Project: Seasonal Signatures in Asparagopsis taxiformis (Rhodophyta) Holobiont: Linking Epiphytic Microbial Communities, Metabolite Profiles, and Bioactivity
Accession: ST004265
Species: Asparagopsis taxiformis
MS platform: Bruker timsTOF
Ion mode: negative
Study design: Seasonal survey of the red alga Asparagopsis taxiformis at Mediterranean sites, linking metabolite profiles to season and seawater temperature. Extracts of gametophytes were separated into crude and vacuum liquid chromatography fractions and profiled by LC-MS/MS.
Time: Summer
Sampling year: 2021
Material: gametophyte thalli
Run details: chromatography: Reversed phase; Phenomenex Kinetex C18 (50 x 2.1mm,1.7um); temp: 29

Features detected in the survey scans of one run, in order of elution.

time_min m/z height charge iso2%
10.48 683.4923 6.2e3 - -
10.48 755.4505 6.0e3 1 -
10.51 297.2803 1.7e5 1 -
10.51 617.4822 1.3e5 - -
10.51 619.4834 2.8e4 1 -
10.51 663.4876 1.4e4 1 -
10.51 627.5758 7.8e3 - -
10.51 723.4540 6.0e3 - -
10.54 443.8453 1.1e4 - -
10.54 393.3737 7.9e3 1 -
10.58 329.2885 7.2e4 1 6
10.58 645.4769 3.6e4 1 -
10.58 668.3179 1.3e4 1 -
10.58 871.5778 1.1e4 1 72
10.58 397.3688 9.6e3 - -
10.58 827.5068 7.3e3 - -
10.61 837.5363 2.3e4 1 -
10.61 671.4929 2.2e4 1 15
10.61 619.4220 1.9e4 1 -
10.61 851.5513 1.5e4 1 -
10.61 633.4369 1.2e4 - -
10.61 687.4885 7.1e3 1 -
10.64 422.8401 5.2e4 2 -
10.64 791.5310 1.1e4 1 -
10.64 846.6855 9.5e3 1 -
10.67 365.2850 3.9e5 1 4
10.67 411.2905 8.7e4 1 6
10.67 579.3575 3.4e4 1 -
10.67 785.6693 2.3e4 - -
10.67 425.3062 2.0e4 1 -
10.67 841.5104 1.7e4 1 -
10.67 855.5279 1.2e4 1 -
10.67 564.4636 8.8e3 1 -
10.67 791.4958 7.3e3 1 -
10.67 720.2943 6.4e3 - -
10.70 618.4845 6.7e4 - -
10.70 112.9857 2.8e4 - -
10.70 715.6092 1.0e4 - -
10.70 326.2702 7.4e3 - -
10.70 711.5058 6.7e3 - -
10.70 130.9442 6.1e3 - -
10.70 568.3856 5.8e3 - -
10.70 835.5204 5.8e3 - -
10.73 687.5783 1.9e5 1 22
10.73 435.8482 2.9e4 2 -
10.73 659.4923 2.8e4 1 14
10.73 465.8586 1.6e4 - -
10.73 535.4075 1.6e4 - -
10.73 108.9965 1.1e4 - -
10.73 872.7011 7.1e3 - -
10.77 473.3851 1.9e5 1 11
10.77 451.3792 6.5e4 1 -
10.77 702.5965 3.7e4 - -
10.77 654.3024 2.9e4 1 -
10.77 859.5326 8.7e3 - -
10.80 769.5464 3.6e4 1 12
10.80 786.6718 1.5e4 1 -
10.80 444.8528 8.7e3 2 -
10.80 861.5755 7.1e3 - -
10.80 594.3765 6.7e3 1 -
10.83 409.3687 1.4e4 1 -
10.83 713.4367 1.0e4 1 -
10.83 491.3228 8.6e3 - -
10.83 907.4601 6.8e3 - -
10.83 397.3323 5.6e3 - -
10.86 336.3273 7.1e4 1 -
10.86 721.5017 2.0e4 1 20
10.86 396.3482 1.2e4 - -
10.86 717.4368 1.0e4 1 21
10.89 621.4369 1.1e6 1 8
10.89 635.4525 5.1e5 1 10
10.89 611.4081 1.6e5 1 35
10.89 747.5176 5.5e4 1 13
10.89 575.4317 3.3e4 1 -
10.92 533.4060 1.1e5 1 -
10.92 773.5332 4.9e4 1 -
10.92 484.3055 1.6e4 - -
10.92 669.4113 1.0e4 1 21
10.95 867.5256 1.7e5 1 16
10.95 462.3587 1.2e5 1 6
10.95 881.5414 9.7e4 1 17
10.95 857.4967 3.2e4 1 43
10.95 457.8611 1.2e4 2 -
10.95 821.5234 1.0e4 1 21
10.95 597.3678 7.7e3 1 23
10.98 704.2987 6.7e5 1 5
10.98 718.3143 5.9e5 1 5
10.98 312.2916 1.4e5 1 3
10.98 533.3520 4.4e4 1 20
10.98 423.0272 2.5e4 1 -
10.98 641.5730 2.3e4 1 21
10.98 117.9287 1.7e4 - -
10.98 593.3740 1.5e4 - -
10.98 703.5957 1.5e4 1 -
10.98 365.1642 1.4e4 1 -
10.98 409.0115 1.3e4 - -
10.98 100.9336 9.6e3 - -
10.98 875.5909 9.3e3 - -
10.98 435.3843 9.1e3 - -
10.98 598.2748 7.7e3 1 -
